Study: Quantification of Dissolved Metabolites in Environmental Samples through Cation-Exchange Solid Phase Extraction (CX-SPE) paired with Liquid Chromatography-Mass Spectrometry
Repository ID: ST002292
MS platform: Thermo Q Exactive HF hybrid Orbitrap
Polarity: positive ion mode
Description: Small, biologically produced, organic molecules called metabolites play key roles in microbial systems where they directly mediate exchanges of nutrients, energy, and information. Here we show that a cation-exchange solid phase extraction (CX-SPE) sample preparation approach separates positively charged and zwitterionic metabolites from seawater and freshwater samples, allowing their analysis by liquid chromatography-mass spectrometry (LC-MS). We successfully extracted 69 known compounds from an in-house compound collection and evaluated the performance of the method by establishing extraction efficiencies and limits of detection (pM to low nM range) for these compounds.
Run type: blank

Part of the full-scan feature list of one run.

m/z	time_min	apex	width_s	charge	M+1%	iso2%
158.027	0.04	1.1e7	7	1	7	4
141.000	0.04	3.0e6	7	1	7	4
77.039	0.04	1.3e6	7	1	8	-
91.055	0.04	1.0e6	6	-	-	-
83.086	0.04	4.4e5	5	-	-	-
105.045	0.04	3.7e5	5	-	-	-
81.070	0.04	2.1e5	7	-	-	-
97.065	0.04	2.0e5	6	-	-	-
136.022	0.04	1.9e5	19	-	-	-
159.011	0.04	1.9e5	6	-	-	-
149.045	0.04	1.8e5	5	-	-	-
107.086	0.04	1.5e5	6	-	-	-
95.086	0.04	1.5e5	6	-	-	-
119.086	0.04	1.4e5	6	-	-	-
71.050	0.06	3.1e5	6	-	-	-
170.027	0.06	2.2e5	6	-	-	-
90.092	0.07	5.3e7	3	-	-	-
88.076	0.07	5.1e7	4	1	5	-
72.081	0.07	1.3e7	4	1	4	-
101.071	0.07	9.0e6	3	-	-	-
114.092	0.07	8.8e6	4	-	-	-
112.076	0.07	8.5e6	4	-	-	-
60.045	0.07	7.9e6	3	1	3	-
70.066	0.07	6.2e6	4	-	-	-
85.077	0.07	5.7e6	4	-	-	-
100.112	0.07	5.5e6	5	-	-	-
130.086	0.07	4.8e6	6	-	-	-
98.097	0.07	3.3e6	6	-	-	-
86.061	0.07	3.2e6	4	-	-	-
102.092	0.07	2.8e6	4	-	-	-
127.087	0.07	2.0e6	6	-	-	-
113.071	0.07	1.9e6	3	-	-	-
87.056	0.07	1.8e6	4	-	-	-
118.086	0.07	1.8e6	5	-	-	-
100.076	0.07	1.7e6	4	-	-	-
61.040	0.07	1.6e6	4	-	-	-
144.138	0.07	1.3e6	5	-	-	-
228.069	0.07	1.2e6	4	-	-	-
110.072	0.07	1.1e6	4	-	-	-
89.035	0.07	9.2e5	6	-	-	-
75.056	0.07	8.5e5	4	-	-	-
104.071	0.07	7.3e5	5	-	-	-
111.056	0.07	7.0e5	4	-	-	-
94.066	0.07	6.4e5	4	-	-	-
230.085	0.07	6.4e5	4	-	-	-
102.055	0.07	6.2e5	4	-	-	-
210.058	0.07	5.4e5	4	-	-	-
144.102	0.07	4.9e5	6	-	-	-
73.040	0.07	4.5e5	13	-	-	-
163.098	0.07	4.1e5	4	-	-	-
113.098	0.07	4.1e5	4	-	-	-
80.050	0.07	4.1e5	5	-	-	-
82.066	0.07	4.0e5	7	-	-	-
116.071	0.07	3.8e5	4	-	-	-
123.056	0.07	3.3e5	4	-	-	-
154.086	0.07	3.3e5	6	-	-	-
156.077	0.07	3.3e5	3	-	-	-
76.040	0.07	3.3e5	4	-	-	-
115.050	0.07	2.9e5	5	-	-	-
128.107	0.07	2.4e5	7	-	-	-
128.071	0.07	2.0e5	6	-	-	-
96.045	0.07	1.8e5	5	-	-	-
122.060	0.07	1.5e5	6	-	-	-
141.129	0.07	1.4e5	3	-	-	-
75.064	0.07	1.4e5	4	-	-	-
81.045	0.09	6.6e6	3	-	-	-
126.066	0.09	6.2e6	3	-	-	-
98.072	0.09	4.8e6	4	-	-	-
99.056	0.09	3.1e6	4	-	-	-
83.061	0.09	2.8e6	4	-	-	-
231.116	0.09	1.9e6	5	1	10	-
125.082	0.09	1.8e6	6	-	-	-
100.040	0.09	1.4e6	4	-	-	-
149.082	0.09	1.1e6	4	-	-	-
167.093	0.09	9.9e5	3	-	-	-
96.056	0.09	8.7e5	3	-	-	-
71.061	0.09	7.4e5	4	-	-	-
391.284	0.09	5.7e5	8	1	30	-
69.045	0.09	4.8e5	4	-	-	-
138.066	0.09	4.4e5	3	-	-	-
135.079	0.09	4.4e5	4	-	-	-
111.067	0.09	3.3e5	4	-	-	-
97.040	0.09	2.6e5	4	-	-	-
84.056	0.10	3.8e7	3	-	-	-
124.087	0.10	2.6e7	3	1	6	-
85.040	0.10	2.5e7	3	-	-	-
123.079	0.10	1.6e7	5	-	-	-
68.050	0.10	2.1e6	3	-	-	-
112.051	0.10	1.7e6	3	-	-	-
66.034	0.10	9.7e5	5	-	-	-
74.097	0.12	5.6e7	3	1	5	-
99.092	0.12	3.1e6	7	-	-	-
167.154	0.12	9.6e5	5	-	-	-
73.077	0.12	7.8e5	5	-	-	-
67.042	0.12	3.2e5	4	-	-	-
162.076	0.12	2.1e5	5	-	-	-
270.148	0.14	1.9e6	86	1	9	-
149.023	0.14	1.1e6	20	1	11	-
338.342	0.14	1.0e6	10	-	-	-
428.276	0.14	6.6e5	32	-	-	-
153.090	0.14	4.4e5	10	-	-	-
60.058	0.14	3.5e5	6	-	-	-
223.096	0.14	2.8e5	17	-	-	-
177.055	0.15	3.5e5	22	1	12	-
128.954	0.18	2.9e5	5	-	-	-
257.153	0.18	2.7e5	87	1	11	-
309.041	0.20	3.9e6	85	1	4	-
441.271	0.20	2.8e5	83	1	30	-
194.085	0.20	2.6e5	313	-	-	-
444.380	0.20	1.7e5	92	-	-	-
341.104	0.22	2.2e5	85	-	-	-
128.954	0.32	3.9e5	51	-	-	-
89.108	0.32	1.7e5	54	-	-	-
212.033	0.32	1.6e5	86	-	-	-
296.046	0.33	1.7e6	85	1	5	-
354.099	0.33	8.4e5	84	-	-	-
269.035	0.37	2.0e5	85	-	-	-
213.094	0.37	1.2e5	9	-	-	-
75.100	0.41	3.4e5	34	-	-	-
62.982	0.46	2.1e5	76	-	-	-
104.071	0.49	2.8e5	18	-	-	-
91.030	0.51	3.0e5	32	-	-	-
130.159	0.55	2.3e5	37	-	-	-
97.076	0.59	2.1e5	19	-	-	-
91.030	0.70	3.0e5	104	-	-	-
104.071	0.72	2.8e5	50	-	-	-
272.970	0.72	1.9e5	92	-	-	-
125.082	0.73	4.6e5	119	-	-	-
105.045	0.78	1.3e5	9	-	-	-
340.083	0.81	1.8e5	85	-	-	-
367.094	0.86	8.5e6	85	1	6	-
445.165	0.86	4.3e5	101	-	-	-
265.004	0.92	2.2e5	90	-	-	-
75.100	1.11	2.5e5	231	-	-	-
721.507	1.38	1.6e5	8	1	55	16
411.989	1.41	1.8e5	83	-	-	-
328.100	1.46	1.2e6	9	1	18	5
473.265	1.47	4.0e5	15	1	31	-
415.211	1.47	1.6e5	15	1	22	-
432.238	1.47	1.5e5	17	-	-	-
280.133	1.50	5.2e5	7	1	20	-
460.269	1.53	2.4e5	15	1	28	-
237.091	1.57	2.4e5	7	1	15	-
255.102	1.57	1.4e5	7	1	18	-
300.069	1.58	8.8e6	7	1	17	4
358.122	1.58	7.0e5	7	1	21	-
191.128	1.60	3.9e5	7	1	9	-
101.060	1.61	3.2e5	8	-	-	-
183.078	1.63	2.4e6	8	1	6	-
98.985	1.63	1.2e6	8	-	-	-
155.047	1.63	3.3e5	8	-	-	-
140.011	1.63	2.8e5	8	-	-	-
244.191	1.63	1.9e5	19	-	-	-
127.016	1.63	1.6e5	7	-	-	-
241.131	1.63	1.5e5	8	-	-	-
158.154	1.64	1.8e5	11	-	-	-
199.181	1.66	9.7e5	12	1	11	-
207.159	1.67	2.6e5	8	1	12	-
217.107	1.67	1.6e5	10	-	-	-
163.133	1.71	1.7e7	7	1	9	-
107.071	1.71	2.4e6	7	1	4	2
144.138	1.71	5.3e5	8	1	10	-
185.115	1.71	2.8e5	7	-	-	-
101.097	1.71	2.4e5	7	-	-	-
83.086	1.71	1.5e5	8	-	-	-
180.159	1.72	2.8e6	7	1	9	-
89.060	1.72	9.8e5	7	1	4	10
208.191	1.72	6.3e5	7	1	11	4
130.086	1.72	3.9e5	7	-	-	-
142.123	1.72	3.8e5	8	1	10	-
251.185	1.72	1.4e5	10	-	-	-
178.123	1.74	1.6e5	220	-	-	-
230.175	1.74	1.4e5	7	-	-	-
130.123	1.75	2.0e5	9	-	-	-
198.185	1.75	1.3e5	12	-	-	-
171.149	1.77	5.0e6	9	1	10	-
226.180	1.77	2.4e5	13	1	15	-
229.203	1.77	2.4e5	9	1	12	-
168.138	1.77	1.9e5	17	-	-	-
196.170	1.79	3.3e6	12	1	13	-
73.065	1.79	8.1e5	8	1	5	-
149.117	1.79	7.5e5	8	1	8	-
194.154	1.80	3.2e5	11	1	16	-
254.223	1.80	2.7e5	10	1	14	-
228.196	1.80	1.8e5	488	-	-	-
179.064	1.82	4.3e5	8	1	8	-
172.133	1.82	1.5e5	10	-	-	-
184.170	1.83	9.2e6	11	1	12	1
238.201	1.83	1.5e5	7	-	-	-
122.097	1.83	1.3e5	37	-	-	-
193.144	1.85	2.4e5	7	-	-	-
215.052	1.85	1.8e5	11	1	20	-
136.076	1.85	1.4e5	7	-	-	-
388.254	1.86	3.5e5	11	1	18	-
135.102	1.88	1.0e6	6	1	7	-
139.075	1.88	7.5e5	7	1	8	-
208.133	1.88	1.6e5	7	-	-	-
136.087	1.88	1.5e5	9	-	-	-
182.154	1.88	1.5e5	12	-	-	-
159.113	1.88	1.4e5	7	-	-	-
195.124	1.89	3.7e5	7	1	9	-
173.060	1.91	1.3e6	9	1	12	-
344.228	1.91	7.2e5	9	1	15	-
162.091	1.91	1.3e5	11	-	-	-
354.099	1.92	5.5e5	202	-	-	-
166.086	1.94	8.1e5	8	1	8	-
126.091	1.94	1.4e5	25	-	-	-
213.094	1.94	1.3e5	80	-	-	-
283.175	1.96	4.0e5	9	1	13	-
125.060	1.96	1.6e5	7	-	-	-
152.107	1.96	1.3e5	14	-	-	-
300.202	1.97	7.7e5	9	1	14	-
143.107	1.99	1.9e5	7	-	-	-
167.107	2.00	1.4e5	10	-	-	-
317.128	2.02	1.2e6	6	1	14	4
244.986	2.02	3.0e5	6	-	-	-
286.012	2.02	1.3e5	6	-	-	-
296.046	2.04	1.4e6	209	1	5	-
341.104	2.04	1.9e5	31	-	-	-
269.035	2.04	1.6e5	210	-	-	-
284.207	2.04	1.3e5	7	-	-	-
456.073	2.04	1.3e5	7	-	-	-
239.149	2.05	1.5e6	7	1	11	4
256.175	2.05	5.3e5	7	1	10	-
194.118	2.05	2.4e5	27	-	-	-
100.076	2.07	2.5e6	7	1	5	-
80.050	2.07	3.0e5	13	-	-	-
117.102	2.08	6.8e5	7	1	7	-
140.107	2.08	4.8e5	7	1	9	-
114.092	2.13	4.9e6	7	1	7	-
195.123	2.14	1.6e6	7	1	9	-
240.181	2.14	2.3e5	7	-	-	-
157.076	2.14	2.2e5	9	-	-	-
212.149	2.14	2.1e5	7	-	-	-
194.064	2.14	1.6e5	9	-	-	-
138.091	2.16	5.7e5	15	1	8	-
303.112	2.16	3.4e5	6	-	-	-
382.130	2.16	3.1e5	276	1	8	-
214.050	2.19	3.2e5	8	1	13	-
200.071	2.21	2.6e5	8	1	14	-
160.076	2.21	2.3e5	11	1	12	-
146.060	2.22	2.3e5	7	-	-	-
124.076	2.24	3.6e5	12	-	-	-
158.118	2.24	3.0e5	6	-	-	-
180.102	2.24	2.5e5	6	-	-	-
239.139	2.24	2.5e5	7	-	-	-
358.207	2.24	1.2e5	5	-	-	-
140.034	2.25	1.9e6	5	1	6	-
166.086	2.25	1.1e6	5	1	10	-
122.024	2.25	6.7e5	5	-	-	-
110.060	2.25	5.8e5	6	-	-	-
211.144	2.25	3.9e5	4	-	-	-
74.061	2.25	3.7e5	11	-	-	-
421.093	2.25	2.4e5	7	1	27	-
98.061	2.25	1.6e5	4	-	-	-
89.060	2.25	1.5e5	6	-	-	-
198.087	2.25	1.3e5	5	-	-	-
184.133	2.25	1.3e5	5	-	-	-
124.087	2.27	2.9e6	5	1	5	2
174.055	2.27	2.3e6	4	1	9	-
151.097	2.27	1.1e6	4	-	-	-
125.082	2.27	1.1e6	6	1	5	-
152.071	2.27	9.5e5	4	1	8	-
168.123	2.27	4.3e5	4	-	-	-
228.123	2.27	3.4e5	5	-	-	-
144.102	2.27	2.9e5	6	-	-	-
196.154	2.27	2.9e5	4	-	-	-
197.129	2.27	2.5e5	4	-	-	-
199.108	2.27	2.5e5	7	-	-	-
135.097	2.27	1.8e5	10	-	-	-
132.102	2.27	1.6e5	6	-	-	-
173.071	2.27	1.5e5	24	-	-	-
82.066	2.27	1.4e5	5	-	-	-
189.066	2.27	1.4e5	5	-	-	-
138.055	2.28	2.8e5	7	-	-	-
187.108	2.28	1.8e5	6	-	-	-
380.174	2.28	1.6e5	8	-	-	-
142.098	2.28	1.6e5	12	-	-	-
171.113	2.30	2.2e6	551	-	-	-
118.087	2.30	2.6e5	285	-	-	-
225.207	2.30	2.0e5	48	-	-	-
170.118	2.30	1.9e5	8	-	-	-
253.128	2.30	1.5e5	6	-	-	-
188.128	2.30	1.3e5	8	-	-	-
95.061	2.31	3.2e6	215	-	-	-
104.071	2.31	4.1e5	86	-	-	-
125.071	2.31	2.7e5	39	-	-	-
213.094	2.31	1.5e5	21	-	-	-
445.165	2.33	7.1e5	35	-	-	-
75.056	2.36	3.0e5	162	-	-	-
96.064	2.36	1.9e5	79	-	-	-
130.159	2.41	2.7e5	238	-	-	-
85.077	2.44	2.9e5	4	-	-	-
172.076	2.53	3.8e5	28	1	15	-
96.045	2.55	8.2e5	12	1	7	-
309.041	2.67	3.1e6	328	-	-	-
128.954	2.67	1.9e5	172	-	-	-
146.060	2.67	1.3e5	20	-	-	-
310.045	2.78	1.4e5	275	-	-	-
411.989	2.88	1.4e6	10	1	6	44
353.936	2.88	6.3e5	10	1	6	44
456.027	2.88	4.6e5	11	-	-	-
370.963	2.88	3.5e5	11	-	-	-
147.055	2.88	2.8e5	39	-	-	-
149.014	2.88	2.6e5	10	-	-	-
237.911	2.88	2.6e5	7	-	-	-
179.035	2.88	2.5e5	9	-	-	-
458.025	2.88	1.9e5	13	-	-	-
399.972	2.88	1.8e5	11	-	-	-
398.994	2.88	1.4e5	10	-	-	-
144.982	2.89	3.9e6	8	1	4	44
233.915	2.89	1.2e6	7	1	5	88
429.016	2.89	1.0e6	11	1	7	46
162.009	2.89	9.6e5	8	1	4	45
250.941	2.89	9.1e5	7	1	6	87
397.974	2.89	3.6e5	13	-	-	-
324.846	2.89	2.3e5	6	-	-	-
500.922	2.89	2.2e5	7	-	-	-
502.920	2.89	2.0e5	7	-	-	-
254.938	2.89	2.0e5	6	-	-	-
258.087	2.89	1.8e5	8	-	-	-
322.847	2.89	1.8e5	6	-	-	-
341.872	2.89	1.6e5	6	-	-	-
372.961	2.89	1.5e5	12	-	-	-
267.968	2.89	1.5e5	7	-	-	-
416.020	2.89	1.5e5	9	-	-	-
326.844	2.89	1.4e5	6	-	-	-
269.966	2.89	1.3e5	7	-	-	-
339.874	2.89	1.2e5	6	-	-	-
96.045	2.95	5.4e5	17	1	6	-
104.071	2.95	3.2e5	49	1	6	-
130.086	2.99	2.4e5	38	-	-	-
69.045	3.05	1.5e5	13	-	-	-
120.056	3.09	1.8e5	17	-	-	-
213.094	3.27	1.4e5	49	-	-	-
105.045	3.27	1.3e5	20	-	-	-
120.056	3.58	2.3e5	16	1	7	-
213.094	3.58	1.2e5	6	-	-	-
154.077	3.59	1.4e5	20	-	-	-
171.084	3.64	2.8e6	19	1	8	-
153.074	3.64	1.8e6	19	-	-	-
170.100	3.64	1.7e5	18	-	-	-
75.056	3.72	2.4e5	16	-	-	-
124.039	3.74	9.3e5	42	1	7	-
176.001	3.74	3.4e5	5	-	-	-
172.091	3.74	1.7e5	12	-	-	-
154.080	3.74	1.4e5	14	-	-	-
75.056	3.83	2.9e5	8	-	-	-
87.056	3.83	1.6e5	5	-	-	-
150.113	3.91	9.4e5	6	1	6	2
111.092	3.91	4.1e5	8	1	7	-
116.071	3.95	2.8e6	19	1	6	1
98.060	3.95	1.7e5	20	-	-	-
104.071	3.97	3.6e5	29	-	-	-
92.037	3.99	2.7e6	759	-	-	-
91.030	3.99	3.0e5	151	-	-	-
81.045	3.99	2.0e5	63	-	-	-
274.274	3.99	1.9e5	455	-	-	-
102.092	4.13	2.0e5	192	-	-	-
110.060	4.17	2.0e5	20	-	-	-
88.076	4.28	3.3e5	506	-	-	-
115.087	4.33	2.1e5	25	-	-	-
104.071	4.50	3.3e5	42	1	6	-
383.153	4.74	1.2e5	35	-	-	-
87.056	4.75	1.9e5	101	-	-	-
104.071	4.83	3.1e5	5	-	-	-
105.045	4.88	1.2e5	30	-	-	-
273.089	4.91	5.6e5	27	1	12	-
104.071	4.91	2.9e5	12	1	6	-
107.967	4.96	2.5e5	5	-	-	-
81.045	5.03	2.0e5	42	-	-	-
105.045	5.05	1.3e5	10	-	-	-
96.045	5.08	1.8e7	17	1	0	-
97.048	5.10	1.0e6	17	1	3	-
107.967	5.11	3.7e5	14	-	-	-
383.218	5.11	3.2e5	461	1	21	-
257.153	5.13	3.0e5	16	1	9	8
268.014	5.13	1.3e5	350	-	-	-
404.033	5.13	1.2e5	17	-	-	-
91.030	5.14	2.9e5	19	-	-	-
105.045	5.14	1.3e5	17	-	-	-
117.114	5.16	7.8e5	17	-	-	-
180.109	5.16	5.5e5	17	1	5	-
276.196	5.16	1.8e5	481	-	-	-
93.041	5.16	1.7e5	337	-	-	-
250.988	5.17	2.1e6	388	-	-	-
319.055	5.17	3.1e5	19	1	10	-
100.076	5.17	2.2e5	124	-	-	-
400.244	5.17	1.8e5	422	-	-	-
530.143	5.17	1.4e5	19	-	-	-
75.100	5.20	1.4e5	213	-	-	-
135.097	5.27	1.3e5	19	-	-	-
130.159	5.30	2.3e5	23	-	-	-
174.137	5.34	2.0e5	20	1	11	-
81.045	5.77	1.9e5	22	-	-	-
105.045	5.80	1.3e5	4	-	-	-
91.030	5.83	2.9e5	75	-	-	-
93.041	5.85	1.6e5	386	-	-	-
130.159	5.88	2.2e5	24	-	-	-
87.056	5.91	1.7e5	22	-	-	-
